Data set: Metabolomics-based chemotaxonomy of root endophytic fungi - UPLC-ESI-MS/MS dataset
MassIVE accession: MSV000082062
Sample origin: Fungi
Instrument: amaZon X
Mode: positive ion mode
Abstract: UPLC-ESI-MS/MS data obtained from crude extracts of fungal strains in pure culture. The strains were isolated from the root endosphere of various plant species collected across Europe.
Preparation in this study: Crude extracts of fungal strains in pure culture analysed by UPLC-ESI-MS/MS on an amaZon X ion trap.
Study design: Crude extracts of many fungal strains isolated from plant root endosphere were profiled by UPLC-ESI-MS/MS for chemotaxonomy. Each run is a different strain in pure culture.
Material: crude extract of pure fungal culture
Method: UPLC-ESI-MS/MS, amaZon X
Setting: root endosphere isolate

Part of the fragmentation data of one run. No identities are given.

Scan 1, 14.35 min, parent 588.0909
trace (below 5%): 475.292
minor (5-25%): 291.142 / 403.194 / 474.310 / 477.332
major (25-60%): 290.140 / 402.270
dominant (above 60% of base peak): 476.302

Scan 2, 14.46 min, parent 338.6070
trace (below 5%): 109.116 / 137.176 / 153.162 / 212.250 / 223.257 / 226.221 / 320.281
minor (5-25%): 111.111 / 121.069 / 123.107 / 125.147 / 135.074 / 149.124 / 156.119 / 163.165 / 177.109 / 191.108 / 193.171 / 205.204 / 219.129 / 233.117 / 240.111 / 254.250 / 282.280
major (25-60%): 304.269 / 322.272
dominant (above 60% of base peak): 303.306 / 321.271

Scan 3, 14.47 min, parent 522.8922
trace (below 5%): 170.022 / 223.022 / 267.147 / 272.251 / 297.116 / 300.307 / 371.240 / 391.276 / 396.272 / 408.309 / 438.911 / 476.178 / 484.056 / 506.417 / 507.082 / 512.366
minor (5-25%): 240.171 / 268.101 / 271.298 / 299.336 / 322.122 / 349.202 / 395.178 / 433.397 / 464.178 / 465.272
dominant (above 60% of base peak): 270.323 / 298.357

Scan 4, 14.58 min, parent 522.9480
minor (5-25%): 263.184 / 271.282 / 296.305 / 297.322 / 299.315 / 311.272 / 321.962 / 322.169 / 324.094 / 351.249 / 365.175 / 367.157 / 373.308 / 374.299 / 389.193 / 409.139 / 419.357 / 423.345 / 476.256 / 477.330 / 503.157 / 504.054 / 504.386 / 505.162 / 507.410
major (25-60%): 270.331 / 465.342
dominant (above 60% of base peak): 298.335

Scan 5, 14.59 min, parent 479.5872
trace (below 5%): 211.053 / 222.131 / 222.990 / 265.303 / 275.115 / 323.138 / 366.178 / 437.361
minor (5-25%): 256.147 / 278.186 / 280.196 / 283.022 / 307.187 / 321.192 / 349.132 / 365.178 / 375.085 / 383.233 / 394.275 / 395.428 / 433.334 / 436.265 / 460.407 / 461.269 / 462.355 / 463.393
major (25-60%): 198.102
dominant (above 60% of base peak): 197.066

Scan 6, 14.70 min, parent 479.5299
minor (5-25%): 138.085 / 193.053 / 198.222 / 222.080 / 227.155 / 238.981 / 253.127 / 265.259 / 273.284 / 278.208 / 283.117 / 307.141 / 334.147 / 349.115 / 361.248 / 367.240 / 380.147 / 399.251 / 434.279 / 435.376 / 436.306 / 460.124 / 460.395 / 462.142 / 463.306 / 477.242
major (25-60%): 461.278
dominant (above 60% of base peak): 197.064

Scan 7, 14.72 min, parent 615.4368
minor (5-25%): 195.055 / 268.920 / 271.003 / 334.178 / 336.105 / 355.039 / 372.161 / 459.346 / 484.424 / 531.178 / 567.301 / 571.304 / 580.387 / 597.085 / 598.333 / 599.397
major (25-60%): 333.215 / 355.998 / 358.985 / 415.177 / 557.424 / 595.422 / 596.410 / 597.354 / 613.416
dominant (above 60% of base peak): 335.197 / 357.029 / 358.007

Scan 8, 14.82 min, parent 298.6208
minor (5-25%): 236.143
major (25-60%): 105.103 / 116.021 / 169.897 / 212.053 / 238.896 / 278.958 / 280.298
dominant (above 60% of base peak): 183.928 / 256.240

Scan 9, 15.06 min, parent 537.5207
trace (below 5%): 196.018 / 213.109 / 227.028 / 250.084 / 251.049 / 254.166 / 285.119 / 379.116 / 424.091 / 425.129 / 465.358 / 477.295 / 479.388 / 492.431 / 493.277 / 494.156 / 505.366 / 507.385 / 518.391 / 520.246 / 520.438 / 535.366
minor (5-25%): 197.059 / 256.078 / 401.242 / 491.268 / 497.248
dominant (above 60% of base peak): 255.115

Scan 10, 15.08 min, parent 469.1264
trace (below 5%): 172.084 / 217.128 / 247.022 / 301.205 / 313.139 / 349.303 / 401.199 / 409.443 / 412.241 / 434.288 / 465.570
minor (5-25%): 149.131 / 239.042 / 241.013 / 281.127 / 283.128 / 315.188 / 317.050 / 329.178 / 355.024 / 365.221 / 413.192 / 422.230 / 449.173 / 450.329 / 452.278
major (25-60%): 451.263
dominant (above 60% of base peak): 467.230

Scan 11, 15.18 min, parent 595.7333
trace (below 5%): 213.097 / 256.130 / 272.106 / 317.210 / 478.304 / 577.152
minor (5-25%): 271.135 / 314.141 / 315.142
major (25-60%): 255.131
dominant (above 60% of base peak): 313.150

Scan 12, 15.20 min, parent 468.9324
minor (5-25%): 133.052 / 163.039 / 189.112 / 211.960 / 217.148 / 221.154 / 239.105 / 255.116 / 265.147 / 269.335 / 283.242 / 303.135 / 309.138 / 327.061 / 354.992 / 401.179 / 406.084 / 407.227 / 409.317 / 413.264 / 422.288 / 423.164 / 448.999 / 449.357 / 450.916
major (25-60%): 451.346 / 452.330
dominant (above 60% of base peak): 467.177

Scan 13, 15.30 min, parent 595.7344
trace (below 5%): 213.074 / 256.109 / 272.147 / 537.323 / 577.200 / 578.291
minor (5-25%): 271.148 / 314.212
major (25-60%): 255.099
dominant (above 60% of base peak): 313.172

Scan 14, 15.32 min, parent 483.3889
minor (5-25%): 227.002 / 284.136 / 313.146 / 314.030 / 315.058 / 343.112 / 356.285 / 371.124 / 381.357 / 384.231 / 393.193 / 399.102 / 423.170 / 425.158 / 435.277 / 436.988 / 437.751 / 439.195 / 453.269 / 463.221 / 464.306 / 467.334
major (25-60%): 436.170 / 466.283 / 481.244
dominant (above 60% of base peak): 283.158 / 383.292 / 465.356

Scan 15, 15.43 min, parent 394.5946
trace (below 5%): 117.138 / 132.084 / 170.021 / 210.173 / 210.992
minor (5-25%): 135.065 / 282.082 / 322.197 / 324.232 / 338.106
major (25-60%): 323.224
dominant (above 60% of base peak): 134.112

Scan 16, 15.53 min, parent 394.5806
trace (below 5%): 155.061 / 171.087 / 199.125 / 211.085 / 213.210 / 252.228 / 283.221 / 308.240 / 309.121 / 335.238 / 336.220
minor (5-25%): 135.091 / 267.111 / 269.155 / 282.278 / 324.273
major (25-60%): 268.134 / 322.226 / 323.227
dominant (above 60% of base peak): 134.098

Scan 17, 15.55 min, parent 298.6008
minor (5-25%): 250.023
major (25-60%): 176.147 / 186.116 / 198.084 / 270.185
dominant (above 60% of base peak): 199.147 / 268.196 / 281.138

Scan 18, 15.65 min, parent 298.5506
trace (below 5%): 170.167
minor (5-25%): 253.239
major (25-60%): 134.053 / 184.115 / 278.054
dominant (above 60% of base peak): 121.115 / 234.053 / 245.022

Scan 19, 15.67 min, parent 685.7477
minor (5-25%): 320.179 / 409.334 / 414.241 / 500.116 / 514.241 / 515.287 / 525.459 / 526.084 / 545.366 / 575.803 / 589.303 / 597.108 / 611.313 / 620.479 / 637.395 / 641.553 / 647.286 / 649.366 / 665.276 / 667.492 / 668.449 / 678.039 / 680.517 / 680.992
major (25-60%): 616.458 / 683.362
dominant (above 60% of base peak): 429.232 / 615.481

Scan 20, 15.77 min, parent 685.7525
minor (5-25%): 235.115 / 361.147 / 375.147 / 387.251 / 405.247 / 427.147 / 430.053 / 431.155 / 439.334 / 445.116 / 479.293 / 515.365 / 531.334 / 554.368 / 577.413 / 599.191 / 611.321 / 612.305 / 613.408 / 616.511 / 617.567 / 619.186 / 645.334 / 666.312
major (25-60%): 371.155 / 615.457 / 683.355
dominant (above 60% of base peak): 429.267

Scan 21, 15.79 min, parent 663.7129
trace (below 5%): 481.275 / 497.277 / 618.232 / 661.446
minor (5-25%): 496.243 / 543.367 / 553.222
major (25-60%): 495.235 / 552.248 / 608.275
dominant (above 60% of base peak): 551.263 / 607.331

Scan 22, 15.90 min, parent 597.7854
minor (5-25%): 239.054 / 315.147 / 316.115 / 318.197 / 319.234 / 331.303 / 353.021 / 383.411 / 423.413 / 449.202 / 498.384 / 509.258 / 511.342 / 524.365 / 531.409 / 548.341 / 552.272 / 554.168 / 555.255 / 563.339 / 579.185 / 579.468 / 579.708 / 580.304 / 580.488
major (25-60%): 497.357 / 595.460
dominant (above 60% of base peak): 317.172

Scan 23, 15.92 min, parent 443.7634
major (25-60%): 143.042 / 163.112 / 190.971 / 203.215 / 241.171 / 255.116 / 271.151 / 275.799 / 311.341 / 318.217 / 332.991 / 345.180 / 353.022 / 385.302 / 387.268 / 397.192 / 399.166 / 399.433 / 407.289 / 409.308 / 411.116 / 411.741 / 425.272 / 426.427 / 427.080 / 427.336
dominant (above 60% of base peak): 261.107 / 386.317

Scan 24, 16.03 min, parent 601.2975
trace (below 5%): 319.197 / 415.226 / 487.162 / 531.108 / 545.405
minor (5-25%): 350.150 / 459.339
major (25-60%): 349.163
dominant (above 60% of base peak): 599.292

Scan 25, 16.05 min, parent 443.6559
minor (5-25%): 145.108 / 202.982 / 229.079 / 256.079 / 272.069 / 275.847 / 279.142 / 297.053 / 301.207 / 309.235 / 359.073 / 367.366 / 383.194 / 398.267 / 399.279 / 400.294
major (25-60%): 189.086 / 357.110 / 358.221 / 367.173 / 386.259 / 387.344 / 399.154 / 424.376 / 425.303
dominant (above 60% of base peak): 261.138 / 385.239 / 427.255

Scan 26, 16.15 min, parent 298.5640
minor (5-25%): 186.052 / 253.272
major (25-60%): 114.147 / 252.803 / 276.695
dominant (above 60% of base peak): 282.209

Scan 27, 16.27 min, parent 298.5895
minor (5-25%): 185.017 / 206.855 / 270.292 / 271.207
major (25-60%): 190.991 / 220.084
dominant (above 60% of base peak): 199.053 / 228.803 / 267.022 / 280.148

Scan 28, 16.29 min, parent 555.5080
trace (below 5%): 237.079 / 275.062 / 311.277 / 313.149 / 323.275 / 327.199 / 368.192 / 385.707 / 414.928 / 462.290 / 473.194 / 477.309 / 497.482 / 500.322 / 521.393 / 535.456 / 536.521 / 537.100 / 538.285 / 538.521
minor (5-25%): 371.154 / 461.353 / 471.295 / 511.204 / 537.362 / 539.276
major (25-60%): 520.384
dominant (above 60% of base peak): 519.370

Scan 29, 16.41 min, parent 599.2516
minor (5-25%): 314.153 / 315.098 / 356.164 / 398.399 / 415.188 / 422.367 / 429.327 / 471.080 / 509.464 / 511.279 / 515.163 / 539.275 / 551.163 / 553.252 / 579.289 / 580.250 / 580.600 / 581.286 / 582.136 / 582.397 / 583.066 / 583.376
major (25-60%): 313.249 / 319.212 / 555.268 / 596.945 / 597.350
dominant (above 60% of base peak): 317.180

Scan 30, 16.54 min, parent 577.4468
trace (below 5%): 239.039 / 295.242 / 301.228 / 321.128 / 393.174 / 394.167 / 427.153 / 461.405 / 492.077 / 495.319
minor (5-25%): 237.180 / 248.986 / 253.123 / 273.304 / 277.149 / 295.122 / 296.129 / 405.172 / 447.247 / 533.235 / 535.480 / 536.326 / 537.410 / 559.247 / 559.450 / 560.376
major (25-60%): 535.329
dominant (above 60% of base peak): 575.365

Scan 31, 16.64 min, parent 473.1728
major (25-60%): 133.172 / 163.202 / 172.019 / 189.106 / 190.974 / 243.269 / 257.079 / 273.155 / 299.143 / 303.225 / 340.994 / 347.173 / 387.213 / 398.230 / 400.242 / 405.867 / 412.374 / 415.245 / 417.308 / 427.202 / 456.278
dominant (above 60% of base peak): 290.098 / 305.149 / 413.313 / 423.451 / 454.329 / 455.359 / 471.374

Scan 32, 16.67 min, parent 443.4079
minor (5-25%): 149.128 / 199.141 / 262.034 / 271.133 / 274.742 / 279.025 / 315.191 / 323.185 / 327.114 / 393.303 / 394.222
major (25-60%): 185.048 / 275.801 / 306.804 / 309.229 / 311.218 / 357.067 / 359.118 / 383.243 / 399.306 / 423.396 / 424.369 / 425.209 / 426.341 / 441.297
dominant (above 60% of base peak): 261.127 / 358.109 / 385.277

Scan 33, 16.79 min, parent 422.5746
trace (below 5%): 296.272 / 321.157 / 324.230 / 378.240
minor (5-25%): 134.116 / 148.104 / 195.105 / 322.248 / 338.213 / 350.246 / 351.282 / 377.115
major (25-60%): 337.239
dominant (above 60% of base peak): 336.247

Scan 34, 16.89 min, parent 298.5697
minor (5-25%): 135.116 / 183.141 / 199.862 / 254.270 / 264.929 / 282.302
major (25-60%): 111.140 / 226.053
dominant (above 60% of base peak): 253.055 / 268.209 / 279.120

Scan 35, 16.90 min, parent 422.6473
trace (below 5%): 162.183 / 296.180 / 323.298 / 338.197 / 364.252 / 405.353 / 406.245
minor (5-25%): 134.098 / 148.085 / 321.064 / 322.237 / 350.308 / 351.249 / 377.242
major (25-60%): 337.204
dominant (above 60% of base peak): 336.258

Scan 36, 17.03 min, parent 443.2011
minor (5-25%): 175.136 / 247.211 / 306.799 / 358.133 / 381.258 / 396.199 / 402.332 / 410.751
major (25-60%): 161.055 / 242.987 / 271.110 / 275.792 / 315.175 / 357.012 / 384.291 / 385.153 / 385.384 / 397.236 / 399.136 / 423.366 / 424.308 / 425.331 / 426.100 / 427.204 / 441.319
dominant (above 60% of base peak): 261.077 / 311.240 / 383.355

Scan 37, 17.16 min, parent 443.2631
minor (5-25%): 147.021 / 188.031 / 235.119 / 309.216 / 397.026 / 399.226
major (25-60%): 142.922 / 175.101 / 215.091 / 237.059 / 259.215 / 311.218 / 315.017 / 341.291 / 357.122 / 367.352 / 384.289 / 397.310 / 399.092 / 400.286 / 423.339 / 424.333 / 426.351 / 427.200 / 441.336
dominant (above 60% of base peak): 261.105 / 385.232 / 425.320

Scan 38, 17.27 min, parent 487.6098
minor (5-25%): 161.061 / 177.056 / 189.077 / 273.118 / 305.297 / 308.166 / 317.761 / 347.159 / 353.304 / 367.192 / 389.196 / 391.241 / 411.737 / 416.313 / 426.440 / 427.274 / 440.000 / 440.845
major (25-60%): 229.043 / 264.110 / 315.135 / 421.006 / 430.276 / 441.256 / 469.296
dominant (above 60% of base peak): 305.091 / 429.294 / 471.296

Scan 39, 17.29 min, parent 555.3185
minor (5-25%): 301.147 / 347.118 / 449.145 / 456.352 / 517.463 / 536.813 / 538.235
major (25-60%): 283.241 / 313.126 / 327.234 / 356.178 / 423.314 / 467.201 / 473.378 / 487.171 / 509.094 / 509.341 / 511.245 / 513.286 / 535.205 / 535.690 / 538.525 / 553.164 / 553.448
dominant (above 60% of base peak): 371.153 / 536.444 / 537.310 / 539.239

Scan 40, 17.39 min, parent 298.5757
minor (5-25%): 212.142 / 261.147 / 270.334 / 282.116
major (25-60%): 102.115 / 133.177 / 254.178 / 271.271
dominant (above 60% of base peak): 234.928 / 252.814

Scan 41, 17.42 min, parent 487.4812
minor (5-25%): 285.079 / 400.675
major (25-60%): 146.957 / 163.047 / 189.063 / 215.111 / 264.093 / 273.111 / 303.149 / 313.253 / 331.182 / 343.175 / 367.336 / 387.260 / 420.801 / 437.379 / 439.411 / 441.194 / 445.302 / 458.317 / 467.297 / 468.449 / 469.395
dominant (above 60% of base peak): 305.113 / 315.110 / 429.327 / 471.290 / 485.378

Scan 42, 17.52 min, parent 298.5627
trace (below 5%): 282.230
minor (5-25%): 157.146 / 239.080 / 253.114 / 268.239
major (25-60%): 280.241
dominant (above 60% of base peak): 174.835 / 188.053 / 200.147 / 279.115

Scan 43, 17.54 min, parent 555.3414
minor (5-25%): 217.273 / 241.173 / 463.225 / 469.919 / 476.354
major (25-60%): 271.103 / 283.262 / 313.151 / 370.977 / 469.127 / 472.029 / 487.237 / 493.196 / 509.434 / 510.294 / 512.393 / 535.447 / 536.359 / 537.535 / 538.373 / 551.308 / 553.248
dominant (above 60% of base peak): 327.171 / 371.237 / 511.203 / 521.354 / 537.249 / 539.359

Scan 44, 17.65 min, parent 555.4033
minor (5-25%): 388.759 / 508.988 / 510.584
major (25-60%): 202.988 / 283.159 / 286.071 / 327.239 / 361.179 / 371.036 / 371.222 / 386.655 / 418.914 / 463.397 / 469.137 / 510.079 / 510.833 / 513.468 / 520.370 / 521.328 / 536.187 / 538.369 / 539.114
dominant (above 60% of base peak): 511.232 / 513.243 / 536.506 / 537.414 / 539.351 / 553.342

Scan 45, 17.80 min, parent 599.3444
major (25-60%): 319.136 / 415.215 / 430.334 / 469.201 / 471.230 / 493.358 / 509.822 / 511.173 / 537.265 / 538.709 / 541.006 / 554.082 / 556.205 / 557.248 / 559.110 / 566.272 / 579.480 / 580.005 / 581.970 / 582.382 / 583.106 / 583.805 / 596.411
dominant (above 60% of base peak): 306.162 / 371.182 / 555.262 / 581.378 / 597.285

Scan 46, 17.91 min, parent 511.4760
minor (5-25%): 271.239 / 494.039
major (25-60%): 227.042 / 228.995 / 283.076 / 351.057 / 354.912 / 384.250 / 432.263 / 433.143 / 449.365 / 465.146 / 467.168 / 469.229 / 483.409 / 489.335 / 490.323 / 490.850 / 494.259 / 498.730 / 503.241 / 508.429 / 509.872
dominant (above 60% of base peak): 327.165 / 431.236 / 492.420 / 493.285 / 495.343

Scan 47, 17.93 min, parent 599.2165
major (25-60%): 454.397 / 491.424 / 493.260 / 497.154 / 517.376 / 537.117 / 552.102 / 553.130 / 557.158 / 559.176 / 571.417 / 576.462 / 578.413 / 579.631 / 580.242 / 580.557 / 582.291 / 583.072 / 589.343 / 597.053 / 597.495
dominant (above 60% of base peak): 415.125 / 555.198 / 556.230 / 575.817 / 578.210 / 579.320 / 581.323

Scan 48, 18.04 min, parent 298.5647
major (25-60%): 100.093 / 137.147 / 189.147 / 198.847 / 216.803 / 225.990 / 241.990 / 257.897 / 276.774 / 278.799 / 286.053 / 291.089 / 293.959 / 296.272
dominant (above 60% of base peak): 219.145 / 223.053 / 227.185 / 240.835 / 255.972 / 280.267

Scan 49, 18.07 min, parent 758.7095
minor (5-25%): 283.029 / 503.462 / 660.969 / 687.622 / 717.397 / 720.589
major (25-60%): 299.012 / 299.898 / 355.015 / 358.971 / 478.413 / 503.010 / 568.085 / 656.226 / 710.278 / 711.313 / 712.707 / 713.235 / 734.151 / 738.142 / 738.517 / 741.171 / 747.459 / 755.058 / 756.584
dominant (above 60% of base peak): 428.971 / 728.960 / 739.439

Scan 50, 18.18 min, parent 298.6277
minor (5-25%): 113.116 / 194.053 / 229.022 / 235.147 / 243.740 / 281.336
major (25-60%): 167.022 / 197.022 / 234.022 / 239.174 / 241.054 / 275.889 / 280.991 / 286.689
dominant (above 60% of base peak): 279.206 / 280.184

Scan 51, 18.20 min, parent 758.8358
major (25-60%): 268.961 / 299.986 / 342.147 / 565.178 / 570.557 / 655.710 / 670.646 / 675.334 / 676.965 / 712.230 / 715.147 / 723.255 / 723.510 / 724.523 / 735.771 / 738.060 / 738.670 / 739.635 / 740.524 / 741.758 / 743.454
dominant (above 60% of base peak): 266.984 / 298.927 / 414.929 / 428.967 / 590.335 / 713.524 / 740.308
